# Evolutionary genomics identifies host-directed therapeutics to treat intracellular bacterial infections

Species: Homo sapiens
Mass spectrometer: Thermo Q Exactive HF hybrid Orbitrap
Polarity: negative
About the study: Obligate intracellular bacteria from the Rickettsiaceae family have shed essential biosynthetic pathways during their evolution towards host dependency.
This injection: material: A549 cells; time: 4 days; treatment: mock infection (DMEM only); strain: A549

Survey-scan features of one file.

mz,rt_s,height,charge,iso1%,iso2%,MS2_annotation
451.452,479,4.5e6,1,32,6,
722.632,479,3.3e6,1,48,14,
707.588,480,1.9e6,1,35,-,
709.611,480,4.6e7,1,45,12,
682.593,480,1.1e7,-,-,-,
896.722,480,3.8e6,1,56,18,
826.635,481,9.9e6,1,55,17,PE 42:2; C47H90NO8P [M-H]-
646.615,481,5.1e6,1,50,14,C42H80NO3-
861.708,481,3.2e6,1,52,18,SM 42:0;O2; C47H97N2O6P [M+HCOO]-
730.648,481,2.1e6,1,42,-,
685.597,481,2.0e6,-,-,-,
706.637,481,4.2e7,1,49,13,C44H84NO5-
692.621,481,2.6e7,1,50,15,C43H82NO5-
689.621,481,1.1e7,1,39,8,
794.410,481,4.2e6,1,43,10,
876.650,481,1.9e6,1,64,-,
797.384,482,1.1e7,1,37,11,
800.619,482,7.1e6,1,52,19,PE 40:1; C45H88NO8P [M-H]-
875.724,482,4.2e6,1,56,21,
810.682,482,3.0e6,1,56,23,
663.607,482,2.6e6,1,35,-,
853.691,482,2.3e6,1,57,20,
856.690,482,1.3e7,1,53,19,C49H94NO10-
780.394,482,2.2e6,1,44,-,
870.706,483,2.9e7,1,57,19,
680.621,483,1.1e7,1,47,11,C42H82NO5-
666.605,483,6.7e6,1,46,14,C41H80NO5-
846.661,483,3.6e6,1,60,45,
952.708,483,2.1e6,1,59,-,
938.692,483,1.8e6,1,58,-,
683.596,483,1.6e7,1,48,-,
873.677,483,8.4e6,1,58,16,
850.634,483,5.8e6,1,61,-,PE 44:4; C49H90NO8P [M-H]-
713.606,483,5.2e6,1,57,13,
676.626,483,3.2e6,1,53,13,
650.610,483,2.9e6,1,57,17,
656.577,484,2.8e6,1,45,-,
690.643,484,3.8e6,1,50,-,
686.586,484,1.9e6,1,48,40,
735.627,487,4.9e6,1,46,14,
732.654,487,2.3e6,1,57,-,
887.726,488,4.7e6,1,60,-,
873.713,488,3.5e6,1,59,-,
748.404,489,1.3e7,1,39,10,
900.716,492,4.2e6,1,57,16,C51H98NO11-
888.708,493,2.3e6,1,52,16,C50H99NO9P-
711.621,495,2.6e6,1,43,-,
682.592,497,2.5e6,-,-,-,
709.611,497,1.2e7,1,47,-,
784.624,497,4.5e6,1,52,22,C45H88NO7P [M-H]-
810.640,497,1.8e6,1,54,20,
1317.887,497,1.8e6,1,78,35,
706.637,498,4.8e6,1,52,-,
692.621,498,2.6e6,-,-,-,
723.628,499,3.8e6,1,34,-,
753.638,500,2.0e6,1,45,-,
1343.902,500,6.4e6,1,82,39,
720.653,500,1.8e6,-,-,-,C45H86NO5-
729.629,501,4.1e6,-,-,-,
884.722,501,1.8e6,-,-,-,
916.702,502,2.2e6,-,-,-,PC 42:1; C50H98NO8P [M+HCOO]-
680.621,502,3.5e6,1,54,15,
670.592,502,1.9e6,1,46,37,
727.622,503,3.1e7,1,48,-,
724.648,503,1.7e7,1,52,15,C42H83NO4 [M+CH3COO]-
700.603,503,1.1e7,1,48,35,
664.626,503,1.0e7,1,45,13,C42H83NO4 [M-H]-
710.632,503,9.4e6,1,52,14,C43H84NO6-
697.611,503,8.1e6,1,48,11,
694.637,503,5.8e6,1,48,13,
930.719,503,3.2e6,1,66,21,PC 42:1; C50H98NO8P [M+CH3COO]-
824.610,503,2.1e6,1,65,-,
748.658,503,2.8e6,1,46,-,
956.734,505,5.3e6,1,59,20,PC 44:2; C52H100NO8P [M+CH3COO]-
901.741,505,5.0e6,1,55,18,
1369.918,505,4.9e6,1,92,42,
942.719,505,3.6e6,1,64,23,PC 44:2; C52H100NO8P [M+HCOO]-
887.725,505,3.4e6,1,57,18,
723.627,509,2.2e6,1,43,-,
914.733,509,3.7e6,1,63,11,C50H97NO9 [M+CH3COO]-
917.706,509,3.4e6,1,48,17,
1395.934,511,3.0e6,1,84,41,
854.666,514,4.3e6,1,56,17,PE 44:2; C49H94NO8P [M-H]-
737.643,517,1.3e7,1,48,13,
710.624,517,3.4e6,-,-,-,
828.651,517,1.0e7,1,57,15,
666.642,518,2.2e6,1,51,-,
734.669,519,7.6e6,1,51,15,C46H88NO5-
720.652,519,4.9e6,1,53,15,
825.416,519,6.7e6,1,39,12,
822.441,519,1.8e6,1,37,12,
898.737,520,3.2e6,1,56,-,C52H100NO10-
711.627,520,4.8e7,1,48,12,
684.608,520,1.5e7,1,46,37,
648.631,520,5.8e6,1,53,13,
732.664,520,2.2e6,1,55,-,
808.614,520,2.1e6,1,61,23,
708.653,521,5.2e7,1,48,13,
691.637,521,1.1e7,-,-,-,
694.637,521,3.0e7,1,53,14,C43H84NO5-
479.483,521,2.9e6,1,36,-,
1345.918,522,1.0e7,1,78,37,
678.642,523,7.9e6,1,44,10,
692.658,524,8.5e6,1,51,-,
675.642,524,2.7e6,1,49,13,
685.464,524,1.9e6,2,96,-,
1422.953,524,2.6e6,-,-,-,
1371.934,525,4.9e7,1,82,38,
1393.915,525,5.2e6,1,79,-,
1421.946,526,2.8e6,-,-,-,
776.435,527,5.4e6,1,42,12,
1397.949,529,3.0e7,1,85,40,
1419.931,530,3.6e6,1,96,-,
1423.966,534,1.4e7,1,85,42,
1445.947,534,2.1e6,1,93,-,
1385.949,537,6.3e6,1,86,41,
722.668,538,3.5e6,-,-,-,C45H88NO5-
755.653,538,2.0e6,1,53,21,
708.652,538,2.4e6,-,-,-,
725.643,539,7.7e6,1,45,12,
1449.979,539,3.5e6,1,87,-,
723.672,539,1.9e6,1,28,-,
1411.966,541,3.4e6,1,84,38,
958.750,542,2.5e6,1,64,20,PC 44:1; C52H102NO8P [M+CH3COO]-
1347.933,544,1.8e6,-,-,-,
1373.950,545,2.3e7,1,84,39,
1395.931,545,1.9e6,-,-,-,
1399.965,548,9.1e7,1,89,41,
1421.947,548,5.7e6,1,89,-,
699.480,548,4.4e6,2,93,-,
491.360,550,3.7e6,1,32,-,
449.313,550,1.8e6,-,-,-,
856.682,551,2.4e6,1,61,19,PE 44:1; C49H96NO8P [M-H]-
1425.981,552,4.9e7,1,85,41,
694.673,552,1.2e7,1,49,15,
712.488,552,2.2e6,2,90,-,
680.657,553,9.0e6,1,54,12,
1447.962,554,4.3e6,1,92,-,
677.658,554,3.7e6,1,45,12,
736.684,555,4.2e6,1,52,13,C46H90NO5-
722.668,555,2.6e6,1,54,16,
853.447,556,1.8e6,1,46,16,
1451.997,557,1.5e7,1,87,43,
739.659,557,3.3e6,1,50,14,
1387.965,557,2.4e6,1,84,39,
1473.978,558,1.9e6,1,93,-,
1413.982,560,1.2e7,1,86,40,
1435.963,560,1.9e6,1,77,44,
1478.012,561,2.6e6,1,87,-,
1439.997,563,3.8e6,1,91,45,
1375.965,566,4.0e6,1,87,40,
1423.963,567,2.3e6,1,90,-,
1401.981,567,2.2e7,1,89,41,
1427.997,570,8.3e7,1,90,43,
713.496,570,3.3e6,2,88,-,
1449.978,571,6.4e6,1,87,-,
1454.012,574,2.4e7,1,92,44,
1475.993,575,3.0e6,1,87,-,
1480.028,579,4.4e6,1,91,45,
1442.013,581,6.7e6,1,87,44,
1425.979,586,2.1e6,1,90,-,
1403.996,587,1.1e7,1,88,41,
1430.013,589,1.2e7,1,85,42,
1451.994,589,1.9e6,1,98,-,
1456.028,592,3.1e7,1,88,44,
1478.009,592,5.1e6,1,83,-,
377.273,670,1.0e7,1,24,3,
293.176,671,5.7e6,1,20,-,
1030.868,720,1.8e6,-,-,-,
505.376,722,9.7e6,-,-,-,
284.268,727,2.1e6,-,-,-,
391.289,727,2.6e7,1,25,4,
506.378,727,3.5e6,-,-,-,
1058.899,727,2.1e6,1,70,-,
463.328,728,5.1e6,1,35,10,
1073.846,731,2.4e6,1,86,57,
281.249,731,8.4e6,-,-,-,
283.264,732,1.1e7,-,-,-,
255.233,732,9.1e6,1,18,-,
529.463,732,8.6e6,1,40,-,
253.217,732,3.7e6,-,-,-,
282.252,733,1.9e6,-,-,-,
1115.894,735,4.2e6,1,87,51,
473.400,736,6.1e6,1,36,-,
325.184,749,7.8e6,-,-,-,
339.200,749,4.3e6,1,20,-,
265.148,749,2.8e6,1,15,-,
311.169,749,8.0e6,1,19,-,C17H27O3S-
297.153,749,2.8e6,1,19,-,C16H25O3S-
433.335,755,4.3e6,-,-,-,
287.994,760,3.0e6,-,-,-,
373.011,765,2.3e6,1,10,-,
358.995,765,1.8e6,-,-,-,
